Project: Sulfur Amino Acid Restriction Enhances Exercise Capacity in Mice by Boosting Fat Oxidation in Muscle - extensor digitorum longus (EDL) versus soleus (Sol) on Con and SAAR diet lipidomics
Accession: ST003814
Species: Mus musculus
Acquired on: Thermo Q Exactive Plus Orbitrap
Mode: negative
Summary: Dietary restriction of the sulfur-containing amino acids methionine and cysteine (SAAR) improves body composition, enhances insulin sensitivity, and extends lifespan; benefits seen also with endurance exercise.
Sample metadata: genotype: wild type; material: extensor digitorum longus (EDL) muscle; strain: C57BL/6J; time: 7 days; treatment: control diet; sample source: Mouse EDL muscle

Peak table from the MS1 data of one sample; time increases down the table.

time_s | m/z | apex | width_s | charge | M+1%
1169 | 703.592 | 6.7e4 | 15 | - | -
1170 | 837.675 | 1.9e5 | 8 | 1 | 64
1170 | 986.710 | 8.8e4 | 6 | - | -
1170 | 734.570 | 8.5e4 | 146 | - | -
1170 | 283.028 | 7.9e4 | 82 | - | -
1170 | 387.166 | 7.7e4 | 8 | - | -
1172 | 209.990 | 7.5e4 | 25 | - | -
1172 | 937.750 | 7.3e4 | 6 | - | -
1173 | 717.750 | 2.4e5 | 39 | - | -
1173 | 731.766 | 1.3e5 | 29 | 1 | 62
1173 | 746.514 | 8.0e4 | 33 | - | -
1173 | 788.523 | 7.3e4 | 39 | - | -
1173 | 285.098 | 7.3e4 | 35 | - | -
1174 | 745.781 | 2.4e5 | 38 | - | -
1174 | 244.957 | 1.0e5 | 92 | - | -
1176 | 384.171 | 8.4e4 | 52 | - | -
1176 | 401.181 | 7.6e4 | 75 | - | -
1176 | 313.175 | 7.0e4 | 28 | - | -
1177 | 577.593 | 4.4e5 | 26 | 1 | 50
1177 | 341.223 | 1.2e5 | 92 | - | -
1177 | 758.962 | 9.6e4 | 14 | - | -
1177 | 202.946 | 8.2e4 | 31 | - | -
1179 | 733.630 | 1.3e5 | 8 | - | -
1179 | 937.534 | 9.4e4 | 10 | - | -
1180 | 963.722 | 4.6e5 | 10 | 1 | 83
1180 | 295.155 | 1.1e5 | 127 | - | -
1180 | 598.517 | 9.9e4 | 59 | - | -
1180 | 465.282 | 7.6e4 | 13 | - | -
1180 | 734.944 | 7.3e4 | 10 | - | -
1180 | 415.234 | 6.9e4 | 17 | - | -
1181 | 700.622 | 2.0e5 | 46 | - | -
1181 | 966.725 | 1.3e5 | 8 | - | -
1181 | 990.741 | 1.2e5 | 8 | - | -
1181 | 297.171 | 9.3e4 | 45 | - | -
1181 | 255.360 | 7.8e4 | 8 | - | -
1181 | 429.213 | 7.0e4 | 14 | - | -
1181 | 511.291 | 6.5e4 | 17 | - | -
1183 | 913.751 | 1.5e5 | 8 | 1 | 74
1183 | 287.150 | 1.1e5 | 110 | - | -
1183 | 626.548 | 1.0e5 | 47 | - | -
1183 | 341.234 | 8.6e4 | 46 | - | -
1183 | 387.166 | 6.7e4 | 13 | - | -
1183 | 242.961 | 6.5e4 | 45 | - | -
1184 | 292.025 | 8.4e4 | 60 | - | -
1184 | 750.061 | 7.5e4 | 21 | - | -
1184 | 447.224 | 6.7e4 | 11 | - | -
1186 | 759.796 | 1.8e5 | 36 | 1 | 56
1186 | 746.783 | 1.3e5 | 39 | - | -
1186 | 368.242 | 1.2e5 | 85 | - | -
1186 | 255.103 | 9.7e4 | 14 | - | -
1186 | 807.817 | 9.7e4 | 64 | - | -
1186 | 433.313 | 7.5e4 | 70 | - | -
1186 | 339.145 | 7.1e4 | 24 | - | -
1187 | 939.767 | 2.3e5 | 8 | 1 | 62
1187 | 793.801 | 1.1e5 | 21 | - | -
1187 | 283.113 | 8.6e4 | 14 | - | -
1187 | 479.324 | 8.5e4 | 21 | - | -
1187 | 286.000 | 7.3e4 | 18 | - | -
1187 | 754.580 | 6.5e4 | 22 | - | -
1188 | 224.951 | 9.4e4 | 91 | - | -
1190 | 253.145 | 7.8e4 | 50 | - | -
1190 | 832.397 | 7.7e4 | 15 | - | -
1190 | 427.174 | 6.9e4 | 39 | - | -
1191 | 864.577 | 5.4e5 | 6 | 1 | 54
1191 | 591.609 | 2.2e5 | 14 | - | -
1191 | 200.950 | 1.8e5 | 77 | - | -
1191 | 788.523 | 1.5e5 | 6 | - | -
1191 | 327.218 | 1.0e5 | 124 | - | -
1191 | 338.240 | 9.8e4 | 86 | - | -
1191 | 283.418 | 9.8e4 | 20 | - | -
1191 | 301.202 | 9.6e4 | 110 | - | -
1191 | 255.365 | 9.2e4 | 21 | - | -
1191 | 313.218 | 7.7e4 | 8 | - | -
1191 | 301.217 | 7.7e4 | 14 | - | -
1193 | 773.812 | 9.0e4 | 29 | - | -
1193 | 719.345 | 6.9e4 | 36 | - | -
1194 | 903.722 | 1.2e5 | 7 | - | -
1194 | 228.977 | 8.0e4 | 67 | - | -
1194 | 671.587 | 8.0e4 | 47 | - | -
1194 | 445.208 | 7.1e4 | 24 | - | -
1194 | 329.065 | 6.8e4 | 56 | - | -
1195 | 941.731 | 4.5e5 | 15 | - | -
1195 | 966.739 | 4.0e5 | 11 | 1 | 53
1195 | 213.113 | 1.1e5 | 98 | - | -
1195 | 592.612 | 9.7e4 | 14 | - | -
1195 | 476.338 | 8.6e4 | 13 | - | -
1195 | 357.228 | 7.8e4 | 8 | - | -
1195 | 379.083 | 7.6e4 | 24 | - | -
1195 | 383.317 | 7.0e4 | 33 | - | -
1195 | 506.205 | 6.6e4 | 15 | - | -
1195 | 371.208 | 6.3e4 | 32 | - | -
1197 | 965.735 | 3.4e5 | 11 | - | -
1197 | 992.756 | 1.0e5 | 11 | - | -
1197 | 331.140 | 9.7e4 | 89 | - | -
1197 | 283.112 | 7.9e4 | 10 | - | -
1197 | 317.124 | 7.6e4 | 72 | - | -
1198 | 340.211 | 1.0e5 | 56 | - | -
1198 | 239.985 | 8.6e4 | 61 | - | -
1198 | 698.606 | 8.3e4 | 57 | - | -
1198 | 366.271 | 7.8e4 | 77 | - | -
